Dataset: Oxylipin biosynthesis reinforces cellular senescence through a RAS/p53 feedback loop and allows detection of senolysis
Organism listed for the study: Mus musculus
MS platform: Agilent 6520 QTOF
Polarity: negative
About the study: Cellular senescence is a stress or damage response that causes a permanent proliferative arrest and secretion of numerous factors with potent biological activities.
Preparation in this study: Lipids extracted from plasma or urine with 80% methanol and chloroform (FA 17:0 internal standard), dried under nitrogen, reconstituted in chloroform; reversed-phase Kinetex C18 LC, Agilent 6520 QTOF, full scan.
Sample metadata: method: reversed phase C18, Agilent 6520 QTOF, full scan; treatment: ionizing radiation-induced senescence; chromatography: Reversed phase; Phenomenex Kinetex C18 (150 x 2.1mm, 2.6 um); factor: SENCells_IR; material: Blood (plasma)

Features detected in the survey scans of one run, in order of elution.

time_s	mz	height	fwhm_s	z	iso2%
1799	125.060	2.2e3	100	-	-
1799	1055.938	1.7e3	24	-	-
1799	409.333	1.4e3	15	-	-
1799	794.574	1.3e3	14	-	-
1799	661.584	1.1e3	20	-	-
1799	521.444	9.8e2	9	-	-
1799	707.583	9.0e2	14	-	-
1799	328.239	8.1e2	12	-	-
1800	293.180	1.4e3	11	-	-
1800	225.112	1.4e3	12	-	-
1800	818.582	1.4e3	6	-	-
1800	390.309	1.4e3	18	-	-
1800	827.620	1.3e3	7	-	-
1800	753.556	1.3e3	12	-	-
1800	756.551	1.2e3	9	-	-
1800	768.384	1.1e3	21	-	-
1800	875.144	1.0e3	18	-	-
1800	695.590	9.6e2	20	-	-
1800	724.525	9.2e2	8	-	-
1800	800.560	7.8e2	7	-	-
1801	139.109	1.9e3	98	-	-
1801	465.429	1.6e3	9	-	-
1802	155.102	1.9e3	10	-	-
1802	157.084	1.8e3	10	-	-
1802	157.050	1.7e3	54	-	-
1802	593.507	1.3e3	51	-	-
1802	774.023	1.2e3	121	-	-
1802	997.076	1.1e3	211	-	-
1802	114.067	1.0e3	14	-	-
1802	801.608	9.6e2	24	-	-
1802	548.503	7.9e2	17	-	-
1803	847.679	2.1e3	9	-	-
1803	807.639	1.4e3	9	-	-
1803	687.370	1.2e3	12	-	-
1803	849.635	1.2e3	10	-	-
1803	935.711	1.1e3	12	-	-
1804	479.436	1.5e3	38	-	-
1804	137.061	1.4e3	34	-	-
1805	143.069	2.2e3	60	-	-
1805	717.538	1.9e3	10	-	-
